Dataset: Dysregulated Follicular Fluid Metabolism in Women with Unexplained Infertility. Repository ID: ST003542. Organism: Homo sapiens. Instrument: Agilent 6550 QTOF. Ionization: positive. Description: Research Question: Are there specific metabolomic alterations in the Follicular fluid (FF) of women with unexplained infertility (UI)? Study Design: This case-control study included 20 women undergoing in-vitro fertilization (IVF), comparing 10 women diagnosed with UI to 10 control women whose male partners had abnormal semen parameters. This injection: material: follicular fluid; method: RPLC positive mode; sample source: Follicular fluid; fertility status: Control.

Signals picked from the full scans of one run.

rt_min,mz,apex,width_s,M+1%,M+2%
0.20,101.0585,4.0e2,11,-,-
0.22,100.9669,5.0e2,15,-,-
0.23,116.9682,4.8e2,15,-,-
0.23,207.0789,3.5e2,11,-,-
0.23,287.0522,3.1e2,11,-,-
0.25,190.9431,5.0e2,12,-,-
0.25,428.6712,4.3e2,17,-,-
0.27,117.9943,4.9e2,41,-,-
0.27,183.0108,2.8e2,10,-,-
0.30,197.0785,4.8e2,47,-,-
0.30,237.1105,4.4e2,42,-,-
0.30,211.1311,3.6e2,11,-,-
0.36,157.0812,5.2e2,12,-,-
0.36,207.0995,4.8e2,45,-,-
0.36,302.9095,4.3e2,12,-,-
0.36,102.9688,3.4e2,8,-,-
0.37,112.9690,1.7e3,6,-,-
0.37,126.0604,4.5e2,20,-,-
0.37,115.9794,4.0e2,15,-,-
0.37,192.1381,2.4e2,10,-,-
0.39,204.0547,4.5e2,15,-,-
0.39,185.1157,3.8e2,19,-,-
0.39,228.1036,3.6e2,12,-,-
0.39,170.0466,3.5e2,16,-,-
0.39,105.9529,3.3e2,18,-,-
0.41,165.0533,8.0e2,33,-,-
0.41,193.0483,4.8e2,7,-,-
0.41,174.1107,4.6e2,19,-,-
0.41,126.9552,3.6e2,14,-,-
0.41,115.0389,3.5e2,23,-,-
0.41,267.0743,3.3e2,13,-,-
0.42,128.0680,6.4e2,38,-,-
0.42,102.0363,4.7e2,25,-,-
0.42,345.9664,4.5e2,25,-,-
0.42,317.0121,4.2e2,11,-,-
0.42,222.9582,2.7e2,7,-,-
0.44,100.0350,4.7e2,10,-,-
0.44,158.0703,4.3e2,14,-,-
0.44,182.0654,4.0e2,7,-,-
0.44,281.2464,4.0e2,22,-,-
